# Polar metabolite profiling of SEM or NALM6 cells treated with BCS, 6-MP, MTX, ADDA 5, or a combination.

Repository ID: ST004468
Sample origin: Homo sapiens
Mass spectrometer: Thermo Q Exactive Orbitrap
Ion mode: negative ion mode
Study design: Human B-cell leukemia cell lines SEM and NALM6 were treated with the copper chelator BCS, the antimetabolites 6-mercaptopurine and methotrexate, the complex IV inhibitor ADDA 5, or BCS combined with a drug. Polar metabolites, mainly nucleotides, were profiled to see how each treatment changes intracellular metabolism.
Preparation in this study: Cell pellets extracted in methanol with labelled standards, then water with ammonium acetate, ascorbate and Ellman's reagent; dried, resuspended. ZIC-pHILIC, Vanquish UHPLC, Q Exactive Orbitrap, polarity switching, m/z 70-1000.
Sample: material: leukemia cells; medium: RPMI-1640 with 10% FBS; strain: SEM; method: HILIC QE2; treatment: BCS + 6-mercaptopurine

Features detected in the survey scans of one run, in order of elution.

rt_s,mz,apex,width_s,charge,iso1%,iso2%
381,262.047,1.8e5,7,-,-,-
381,350.976,2.7e6,5,1,18,-
381,145.016,2.4e6,13,-,-,-
381,226.997,2.0e6,3,-,-,-
381,272.002,1.5e6,4,-,-,-
381,383.047,1.1e6,4,-,-,-
381,208.987,8.5e5,7,-,-,-
381,228.994,6.2e5,4,-,-,-
381,365.036,4.3e5,6,-,-,-
381,117.021,2.9e5,7,-,-,-
385,395.946,4.1e5,3,-,-,-
385,395.940,2.5e5,3,-,-,-
386,272.002,2.1e6,3,1,13,-
386,109.042,1.5e6,12,-,-,-
386,106.997,5.8e5,6,-,-,-
386,153.993,4.5e5,12,-,-,-
386,110.026,3.7e5,10,-,-,-
386,184.962,3.2e5,6,-,-,-
386,154.059,2.6e5,6,-,-,-
387,246.024,7.7e5,4,-,-,-
387,154.998,3.4e5,6,-,-,-
387,127.005,3.1e5,16,-,-,-
387,289.037,2.7e5,6,-,-,-
387,275.028,1.9e5,4,-,-,-
387,306.841,1.8e5,4,-,-,-
389,812.923,1.1e6,4,-,-,-
389,726.996,1.0e6,6,-,-,-
389,793.942,9.7e5,6,-,-,-
389,390.037,9.3e5,4,-,-,-
389,87.885,5.9e5,4,-,-,-
389,278.984,5.1e5,6,-,-,-
389,174.018,3.9e5,7,-,-,-
389,170.021,3.9e5,10,-,-,-
389,228.979,3.4e5,4,-,-,-
389,761.971,2.8e5,6,-,-,-
389,426.955,2.4e5,5,-,-,-
389,372.958,2.1e5,4,-,-,-
389,244.008,1.7e5,6,-,-,-
390,233.031,2.2e6,3,-,-,-
390,380.986,1.5e6,7,-,-,-
390,226.997,1.5e6,4,-,-,-
390,106.997,9.7e5,4,-,-,-
390,383.047,7.6e5,4,-,-,-
390,192.024,5.4e5,4,-,-,-
390,228.994,4.0e5,6,-,-,-
390,209.031,3.6e5,7,-,-,-
390,337.042,1.6e5,2,-,-,-
392,132.058,1.2e6,7,-,-,-
392,130.042,7.8e5,7,-,-,-
392,120.058,7.7e5,13,-,-,-
392,145.053,5.3e5,6,-,-,-
392,118.043,4.2e5,12,-,-,-
392,163.064,3.4e5,9,-,-,-
392,123.058,3.1e5,16,-,-,-
392,159.069,2.8e5,9,-,-,-
392,147.069,2.2e5,9,-,-,-
393,232.974,2.3e6,4,-,-,-
393,205.987,2.2e6,6,-,-,-
393,261.981,2.2e6,4,-,-,-
393,121.001,2.1e6,6,-,-,-
393,233.982,2.0e6,4,1,9,5
393,426.938,1.9e6,4,1,17,12
393,213.993,1.9e6,7,-,-,-
393,200.018,1.9e6,6,-,-,-
393,242.982,1.7e6,4,-,-,-
393,366.987,1.6e6,4,1,15,-
393,199.011,1.4e6,7,-,-,-
393,245.981,1.3e6,4,1,8,-
393,227.005,1.2e6,4,-,-,-
393,175.026,1.1e6,9,-,-,-
393,258.978,1.1e6,4,-,-,-
393,321.001,9.9e5,4,1,15,-
393,154.964,9.9e5,6,-,-,-
393,201.993,9.7e5,4,-,-,-
393,216.979,9.6e5,7,-,-,-
393,124.995,9.4e5,6,-,-,-
393,217.987,8.4e5,6,-,-,-
393,261.949,8.1e5,4,-,-,-
393,148.053,7.6e5,10,-,-,-
393,241.021,7.6e5,6,-,-,-
393,228.979,7.0e5,4,-,-,-
393,395.172,6.9e5,4,1,16,-
393,165.998,6.8e5,6,-,-,-
393,162.003,6.7e5,4,-,-,-
393,175.011,6.6e5,4,-,-,-
393,230.982,6.6e5,4,-,-,-
393,212.985,6.5e5,4,-,-,-
393,410.960,6.3e5,4,-,-,-
393,121.053,6.2e5,7,-,-,-
393,171.016,6.0e5,7,-,-,-
393,136.053,5.8e5,10,-,-,-
393,119.027,5.5e5,7,-,-,-
393,133.053,5.4e5,10,-,-,-
393,261.966,4.9e5,4,-,-,-
393,280.058,4.7e5,4,-,-,-
393,154.982,4.6e5,7,-,-,-
393,321.985,4.5e5,3,-,-,-
393,137.037,4.3e5,37,-,-,-
393,392.986,4.2e5,5,-,-,-
393,226.009,3.7e5,4,-,-,-
393,492.932,3.6e5,4,-,-,-
393,214.010,3.5e5,6,-,-,-
393,135.058,3.5e5,12,-,-,-
393,256.974,3.4e5,4,-,-,-
393,301.011,3.4e5,4,-,-,-
393,122.037,3.4e5,19,-,-,-
393,161.037,3.2e5,7,-,-,-
393,279.940,3.2e5,4,-,-,-
393,160.053,2.9e5,10,-,-,-
393,225.998,2.9e5,5,-,-,-
393,144.058,2.9e5,10,-,-,-
393,262.047,2.8e5,4,-,-,-
393,292.965,2.7e5,4,-,-,-
393,135.021,2.6e5,7,-,-,-
393,303.020,2.4e5,4,-,-,-
393,338.958,2.2e5,4,-,-,-
393,365.975,2.2e5,4,-,-,-
393,412.958,2.2e5,4,-,-,-
393,123.021,1.9e5,7,-,-,-
393,273.045,1.9e5,5,-,-,-
393,319.970,1.8e5,5,-,-,-
393,461.983,1.7e5,5,-,-,-
395,586.993,2.6e6,3,1,22,-
395,351.012,2.6e6,3,1,17,10
395,390.037,2.1e6,3,-,-,-
395,187.023,2.0e6,6,-,-,-
395,379.978,1.8e6,3,-,-,-
395,394.930,1.2e6,3,-,-,-
395,537.009,1.2e6,6,1,26,-
395,316.040,1.1e6,3,-,-,-
395,436.046,1.1e6,3,-,-,-
395,812.924,1.1e6,6,-,-,-
395,261.010,9.5e5,5,-,-,-
395,98.743,9.1e5,6,-,-,-
395,382.966,8.8e5,5,1,18,18
395,594.979,8.4e5,5,1,14,-
395,625.951,7.8e5,4,-,-,-
395,408.047,7.5e5,3,-,-,-
395,373.022,7.0e5,6,-,-,-
395,126.987,7.0e5,7,-,-,-
395,139.999,6.9e5,6,-,-,-
395,289.038,6.7e5,3,-,-,-
395,233.016,5.4e5,5,-,-,-
395,378.970,5.2e5,6,-,-,-
395,416.947,5.2e5,3,-,-,-
395,199.023,5.1e5,6,-,-,-
395,398.956,5.0e5,6,-,-,-
395,394.923,4.9e5,6,-,-,-
395,185.970,4.8e5,6,-,-,-
395,593.979,4.7e5,6,-,-,-
395,553.004,4.1e5,6,-,-,-
395,776.963,4.0e5,4,-,-,-
395,395.016,4.0e5,5,-,-,-
395,364.062,4.0e5,5,-,-,-
395,286.920,3.9e5,6,-,-,-
395,295.885,3.7e5,7,-,-,-
395,458.903,3.2e5,6,-,-,-
395,244.007,3.1e5,3,-,-,-
395,390.050,3.1e5,5,-,-,-
395,243.990,3.0e5,3,-,-,-
395,407.028,2.9e5,6,-,-,-
395,168.014,2.8e5,7,-,-,-
395,408.059,2.8e5,3,-,-,-
395,157.125,2.5e5,22,-,-,-
395,297.883,2.5e5,10,-,-,-
395,323.062,2.4e5,6,-,-,-
395,288.034,2.4e5,5,-,-,-
395,232.008,2.4e5,3,-,-,-
395,372.026,2.3e5,4,-,-,-
395,248.003,2.0e5,5,-,-,-
395,294.994,2.0e5,5,-,-,-
395,349.015,2.0e5,3,-,-,-
396,143.109,2.0e5,18,-,-,-
398,272.002,1.4e6,4,-,-,-
398,233.031,1.1e6,6,-,-,-
398,275.029,2.0e5,6,-,-,-
402,233.031,6.7e5,3,-,-,-
403,812.923,8.6e5,4,-,-,-
403,126.987,6.9e5,4,-,-,-
403,198.015,6.5e5,9,-,-,-
403,212.076,6.4e5,6,-,-,-
403,255.233,6.4e5,3,-,-,-
403,154.016,5.5e5,9,-,-,-
403,165.042,5.2e5,7,-,-,-
403,780.951,4.9e5,4,-,-,-
403,175.026,4.8e5,4,-,-,-
403,283.264,3.8e5,3,1,26,-
403,123.016,3.7e5,4,-,-,-
403,394.987,3.2e5,6,-,-,-
403,123.010,3.2e5,9,-,-,-
403,152.037,3.0e5,7,-,-,-
403,167.006,2.1e5,6,-,-,-
403,280.058,2.0e5,3,-,-,-
403,143.109,1.9e5,6,-,-,-
403,291.008,1.7e5,3,-,-,-
403,395.167,1.7e5,6,-,-,-
405,555.021,1.2e6,6,-,-,-
405,379.978,6.3e5,6,-,-,-
405,147.031,2.7e6,6,-,-,-
405,173.010,2.0e6,7,-,-,-
